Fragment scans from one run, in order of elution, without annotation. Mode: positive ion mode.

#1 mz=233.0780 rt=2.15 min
111.0437=107; 123.0807=107; 124.9715=97; 125.0893=85;
161.8610=45; 161.9621=83; 165.0533=138; 167.0335=70;
189.1243=111; 191.0649=103; 197.1150=105; 199.0694=83;
205.0802=157; 207.0550=93; 210.9579=111; 213.0275=157;
214.9964=114; 216.1260=138; 217.1132=111; 217.1325=124;
233.0799=999

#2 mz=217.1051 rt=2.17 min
147.0798=209; 155.0644=262; 171.1359=276; 183.1016=338;
194.0830=366; 199.1059=195; 201.1138=109; 201.1392=171;
217.1022=999

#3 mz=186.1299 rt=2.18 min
93.0396=550; 97.0611=660; 111.1192=440; 120.0712=586;
125.0626=614; 140.9819=660; 143.9622=302; 143.9966=578;
149.1047=806; 153.0559=422; 162.0052=522; 163.1142=632;
166.9821=660; 167.0001=559; 167.1080=999; 168.1092=550;
168.1453=92; 180.0178=586; 181.1237=403; 186.1290=495

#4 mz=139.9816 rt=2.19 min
98.9584=197; 99.9576=263; 102.9667=300; 113.9620=258;
116.9676=272; 117.9804=103; 136.9906=235; 137.9906=160;
139.9842=999

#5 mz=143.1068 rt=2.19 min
96.0882=253; 100.0312=786; 106.9674=453; 107.0867=773;
111.0396=999; 120.0211=293; 125.0582=626; 125.0938=613;
125.9847=879; 127.0402=746; 131.9833=706

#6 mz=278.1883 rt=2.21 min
81.0696=638; 97.0083=938; 105.0679=361; 149.0196=770;
150.0968=674; 170.0635=794; 179.0908=373; 191.0842=553;
192.0941=469; 205.1035=782; 221.0776=746; 225.1140=241;
232.9937=529; 233.1363=999; 233.2304=168; 239.0899=289;
242.1861=674; 244.7577=265; 248.0343=397; 262.1497=289

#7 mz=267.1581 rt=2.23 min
151.1484=326; 166.0638=486; 168.1015=375; 206.0437=486;
207.0522=305; 216.9774=340; 225.9949=236; 228.2299=312;
232.0328=340; 232.1418=513; 249.1565=375; 249.2193=319;
267.1589=999

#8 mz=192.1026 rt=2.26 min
101.0598=367; 108.0351=360; 119.0495=485; 157.1260=397;
165.1121=301; 167.9759=999; 169.9728=264; 175.0960=404

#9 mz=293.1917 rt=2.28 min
102.0936=487; 106.9735=51; 117.0902=444; 163.1077=470;
175.1091=452; 189.0532=487; 200.9756=359; 202.1088=324;
209.1197=367; 214.9118=213; 218.9790=350; 234.0890=452;
235.0494=359; 251.0962=196; 264.9897=290; 265.0545=367;
269.0569=367; 277.2511=444; 277.9367=307; 293.1961=999

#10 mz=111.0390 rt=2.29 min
87.0044=649; 88.0255=385; 91.0199=293; 96.0083=735;
97.0284=436; 99.0127=999; 99.9338=46; 100.0173=459

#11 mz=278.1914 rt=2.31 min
80.9479=351; 132.9581=377; 143.1071=364; 149.0246=304;
175.0355=291; 179.0827=291; 193.0071=417; 197.0438=324;
200.0298=311; 204.0878=218; 220.9338=199; 221.0284=397;
223.8511=192; 232.0448=278; 233.1423=284; 237.1082=364;
239.0929=271; 245.0034=370; 249.0246=351; 256.1778=53;
261.0692=351; 278.1947=999

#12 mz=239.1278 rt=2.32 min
105.0312=792; 105.0455=193; 110.1052=358; 117.0925=386;
123.1139=365; 133.0889=344; 163.0751=999; 164.0817=276;
178.9286=289; 181.0784=338; 193.1261=296; 199.0668=220;
202.1104=351; 221.1198=393; 221.1498=317

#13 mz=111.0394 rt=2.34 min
87.0019=999; 88.0255=909; 90.0232=692; 96.0103=897;
97.0298=653; 99.0172=935

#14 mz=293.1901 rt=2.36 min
102.0934=266; 109.1040=151; 123.1149=325; 124.1195=222;
124.8537=201; 126.0293=163; 146.0544=171; 193.1368=816;
202.1101=299; 205.1057=145; 223.9283=124; 224.9588=180;
233.0771=163; 234.8391=171; 250.9356=118; 263.1064=106;
272.9317=204; 281.2176=139; 285.9681=165; 288.7044=201;
289.1404=204; 293.1878=999

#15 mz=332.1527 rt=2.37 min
149.0592=999; 149.9993=89; 215.1305=174; 248.0122=293;
251.1592=159; 276.8739=169; 294.9293=298; 330.1879=204

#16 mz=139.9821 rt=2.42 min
84.9583=511; 97.0278=999; 98.9570=641; 99.0870=608;
123.0796=728

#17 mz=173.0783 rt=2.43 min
87.0415=533; 95.0833=849; 104.0048=383; 114.0935=583;
137.0953=999; 139.0740=383; 149.0586=724; 151.0653=258;
153.0681=608; 153.1542=50; 155.1052=932; 173.0788=899

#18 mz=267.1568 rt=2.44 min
108.0537=129; 127.1163=161; 149.0974=161; 151.0786=337;
153.0534=186; 161.1358=217; 164.1962=19; 173.1102=186;
186.9951=132; 196.9043=180; 206.9291=66; 207.0635=154;
221.1850=91; 249.1814=148; 267.1561=999

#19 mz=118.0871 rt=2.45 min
107.5253=31; 118.0869=999

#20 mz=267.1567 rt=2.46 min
83.0868=265; 105.0373=309; 139.1233=185; 141.0102=197;
156.0290=156; 161.0098=213; 170.0480=221; 194.0055=124;
208.1033=189; 212.0364=245; 225.1145=193; 231.1070=189;
231.1765=180; 233.1606=144; 235.9739=205; 243.1028=185;
244.1081=289; 249.1402=173; 250.1553=197; 251.2003=377;
262.8938=165; 267.1554=999

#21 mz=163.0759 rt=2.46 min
84.9612=322; 105.0353=262; 105.0699=235; 121.9717=360;
139.9859=999; 140.9842=349; 143.9980=306; 163.0721=502

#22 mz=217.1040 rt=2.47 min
107.0476=374; 115.0768=424; 125.0938=467; 141.0503=439;
165.0891=510; 166.0612=525; 171.0995=439; 173.0763=359;
182.0882=352; 199.0919=367; 200.0693=367; 201.1449=345;
208.9991=439; 217.1038=999

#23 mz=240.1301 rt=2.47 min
83.0488=220; 105.0316=505; 149.0222=236; 151.0957=295;
163.0738=999; 163.1332=59; 164.0791=279; 165.0916=601;
169.0850=322; 195.1203=285; 197.1220=349; 206.0008=263;
221.1881=328; 222.7668=97; 223.1675=166; 224.0237=311

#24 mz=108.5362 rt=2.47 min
87.0063=739; 98.8615=410; 100.0809=671; 105.0210=999

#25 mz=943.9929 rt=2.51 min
241.1447=285; 283.1447=251; 374.9604=258; 457.7647=394;
546.3065=170; 549.0934=197; 552.0975=82; 560.9896=326;
566.9713=449; 575.0900=75; 582.8919=333; 633.0865=421;
642.1676=231; 668.9913=211; 725.3447=333; 729.1619=251;
746.7346=224; 764.1868=347; 865.3734=326; 928.9587=197;
933.0471=177; 943.9872=999

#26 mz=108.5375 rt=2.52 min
90.9441=451; 97.5279=407; 98.5117=999

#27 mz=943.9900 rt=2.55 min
359.0681=232; 382.7766=160; 468.9072=288; 581.7305=336;
617.0671=72; 620.9399=471; 637.3600=184; 671.4611=336;
705.8804=248; 720.9070=296; 748.3375=280; 778.5527=248;
787.0071=272; 820.1077=296; 822.7914=384; 840.8003=48;
850.9764=296; 881.1108=440; 902.0111=168; 941.5978=280;
943.9835=999; 943.9992=591

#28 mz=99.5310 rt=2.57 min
90.5234=414; 97.0287=999

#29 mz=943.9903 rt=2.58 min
233.0815=365; 237.1051=507; 267.1786=186; 300.0451=313;
353.9930=291; 394.0917=298; 442.9105=320; 447.8402=239;
515.7167=253; 556.7781=142; 593.0724=336; 634.9632=224;
646.4918=179; 648.9000=283; 708.2962=149; 732.4880=149;
771.0270=410; 782.8131=224; 826.9023=268; 889.3265=194;
942.2445=231; 943.9921=999

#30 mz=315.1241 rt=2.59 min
149.0599=999; 150.0651=251; 151.1483=174; 211.0734=82;
220.0246=190; 247.0957=271; 274.9421=256; 313.2101=230

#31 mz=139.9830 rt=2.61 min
84.9564=253; 95.0852=386; 98.9801=200; 102.9693=300;
116.9612=266; 139.9820=999

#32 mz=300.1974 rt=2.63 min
99.0415=250; 102.0896=291; 115.0405=203; 123.1160=169;
159.0682=200; 168.1324=203; 183.1332=210; 193.1407=417;
193.9362=61; 194.0996=85; 202.1083=119; 216.1231=342;
227.0629=220; 257.0567=139; 257.2576=173; 267.2665=132;
282.0751=135; 283.1512=159; 283.1880=85; 283.2639=122;
284.0853=125; 300.1960=999

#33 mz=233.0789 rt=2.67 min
106.0421=137; 129.0535=91; 133.0039=101; 161.1056=157;
192.0665=108; 197.1192=130; 214.9148=83; 215.1685=130;
216.1348=151; 217.1055=170; 218.1121=95; 221.0964=130;
222.1233=170; 223.0784=116; 233.0808=999

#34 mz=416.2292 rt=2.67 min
123.1248=98; 124.1217=200; 133.0842=226; 202.1057=387;
203.1109=390; 216.1231=139; 216.1523=157; 231.1039=171;
233.0725=186; 235.8792=142; 239.1452=120; 249.1784=230;
257.1014=230; 267.0521=208; 277.0891=222; 298.2023=47;
310.0237=87; 325.1397=150; 335.1015=171; 349.0396=182;
372.2014=120; 416.2284=999

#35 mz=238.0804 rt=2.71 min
85.9561=151; 105.0311=436; 107.0846=301; 115.0405=547;
125.0603=460; 139.1137=357; 163.0779=999; 183.1358=491;
238.0785=380

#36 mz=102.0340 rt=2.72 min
79.0153=662; 88.0227=999; 90.8606=245; 97.0277=591;
100.0351=560

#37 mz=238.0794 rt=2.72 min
81.0856=409; 105.0332=425; 111.0960=574; 117.0901=393;
124.0330=464; 130.1238=448; 133.1001=653; 163.0737=999;
166.0686=574; 170.9901=433; 191.1499=519; 192.9517=393;
220.9720=519

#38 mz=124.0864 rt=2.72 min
88.0217=746; 89.0261=915; 106.0707=703; 107.0866=915;
109.0354=999; 120.9396=338

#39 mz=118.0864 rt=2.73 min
107.5190=215; 118.0862=999

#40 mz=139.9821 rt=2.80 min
84.9619=415; 96.0804=305; 97.0670=847; 102.9693=474;
116.9664=550; 118.0473=483; 139.9816=999

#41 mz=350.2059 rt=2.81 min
103.0964=202; 106.0953=170; 123.1160=182; 124.1172=202;
143.0928=214; 202.1071=420; 203.1119=170; 216.1215=313;
220.0735=424; 221.0726=301; 227.1437=222; 232.9268=238;
243.1491=182; 250.1496=313; 261.9403=230; 291.0297=178;
302.1355=202; 308.1259=182; 309.1141=178; 330.1522=174;
348.0707=182; 350.2044=999

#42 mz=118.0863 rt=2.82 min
108.8030=19; 118.0862=999

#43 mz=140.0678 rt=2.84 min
97.0649=306; 120.9789=156; 140.0715=999

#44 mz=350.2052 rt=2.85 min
105.0331=214; 127.0358=217; 143.0927=203; 169.0494=340;
170.0441=284; 202.1072=403; 205.7980=207; 209.1598=298;
209.9771=210; 220.0649=491; 238.0817=371; 239.0773=221;
243.1509=273; 248.0434=196; 274.3291=200; 289.1706=193;
293.0407=217; 307.1136=999; 308.1140=452; 309.1174=193;
324.2760=245; 350.2089=670

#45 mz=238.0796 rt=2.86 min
104.9924=192; 105.0336=701; 116.0063=450; 117.0911=278;
123.0432=318; 163.0756=959; 163.1077=516; 166.9152=40;
169.0453=450; 191.1418=238; 192.9850=377; 194.9841=232;
221.1111=225; 223.0961=238; 238.0788=999

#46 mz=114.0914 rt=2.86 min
86.9062=270; 114.0894=999

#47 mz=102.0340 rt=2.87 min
75.0461=394; 79.0224=283; 82.0229=377; 88.0229=999;
89.0261=394; 97.0239=416; 98.0409=339; 100.0342=433

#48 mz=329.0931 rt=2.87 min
83.0107=598; 85.0279=346; 125.0959=370; 136.0822=94;
149.0624=999; 162.1291=409; 183.0632=393; 190.1207=142;
204.1104=291; 205.0175=338; 243.1460=425; 259.0078=157;
276.9400=378; 300.1794=260; 301.1342=307; 309.0198=346;
309.2015=283; 325.2256=378; 327.0710=401; 327.2652=346;
329.0944=315

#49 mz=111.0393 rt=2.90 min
96.0070=999; 97.0319=543; 100.0311=514; 111.0374=543

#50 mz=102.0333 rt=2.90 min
79.0182=999; 88.0236=524; 97.0267=276; 100.0291=510

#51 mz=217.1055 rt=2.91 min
75.9045=859; 105.0332=999; 141.1258=483; 154.9926=494;
183.1062=526; 192.9988=559; 194.9480=398; 201.1109=601;
217.1023=881

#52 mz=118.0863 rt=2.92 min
91.0635=202; 99.0434=135; 118.0845=999

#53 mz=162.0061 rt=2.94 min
84.9601=999; 105.0320=525; 121.0294=542; 125.9865=550;
137.9907=313; 138.0420=449; 139.9805=491; 143.9966=669;
162.0045=372

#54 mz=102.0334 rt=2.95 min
79.0207=602; 84.9593=871; 88.0210=999; 97.0295=948;
97.0494=269; 100.0312=564

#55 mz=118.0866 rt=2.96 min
95.5181=175; 107.5192=161; 118.0855=999

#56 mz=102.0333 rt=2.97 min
79.0172=387; 85.0280=262; 88.0219=999; 97.0273=897

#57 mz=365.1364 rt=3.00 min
213.0740=291; 214.1403=297; 225.1140=308; 243.0935=228;
247.0771=274; 317.0640=188; 318.7122=217; 331.1899=251;
337.2046=217; 341.0559=166; 347.2444=228; 349.2328=263;
365.1400=999

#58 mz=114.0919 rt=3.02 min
97.0278=129; 114.0909=999

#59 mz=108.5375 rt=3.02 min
89.5089=290; 97.5141=117; 98.0311=48; 98.5131=999

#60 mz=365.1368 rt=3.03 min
189.0806=676; 227.0599=394; 272.9055=717; 286.9372=661;
309.1352=703; 309.8417=774; 348.3157=633; 354.3635=647;
357.9765=422; 358.0104=155; 363.1822=999

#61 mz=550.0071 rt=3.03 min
115.9571=330; 133.9709=390; 135.9478=381; 177.0189=432;
238.9639=423; 281.8681=372; 288.8971=347; 322.9352=347;
323.0853=423; 344.9513=415; 346.8739=423; 398.0205=660;
414.9215=381; 421.0628=423; 448.0423=356; 449.0233=406;
503.8805=449; 507.8734=381; 508.9672=457; 511.2346=330;
519.0137=449; 526.9933=999

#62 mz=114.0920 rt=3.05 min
113.9620=153; 114.0922=999; 114.4315=59

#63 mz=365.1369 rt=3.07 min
103.0419=445; 137.1302=134; 140.1498=327; 151.0970=386;
173.0762=185; 196.9322=411; 217.0534=336; 234.0781=344;
243.0934=336; 243.1399=512; 281.1376=378; 281.9782=50;
286.1867=101; 287.1224=277; 288.9579=269; 311.0606=344;
326.1046=193; 329.1741=327; 340.1606=277; 347.0368=227;
365.1418=999

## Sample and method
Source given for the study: Homo sapiens
Acquired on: maXis
Preparation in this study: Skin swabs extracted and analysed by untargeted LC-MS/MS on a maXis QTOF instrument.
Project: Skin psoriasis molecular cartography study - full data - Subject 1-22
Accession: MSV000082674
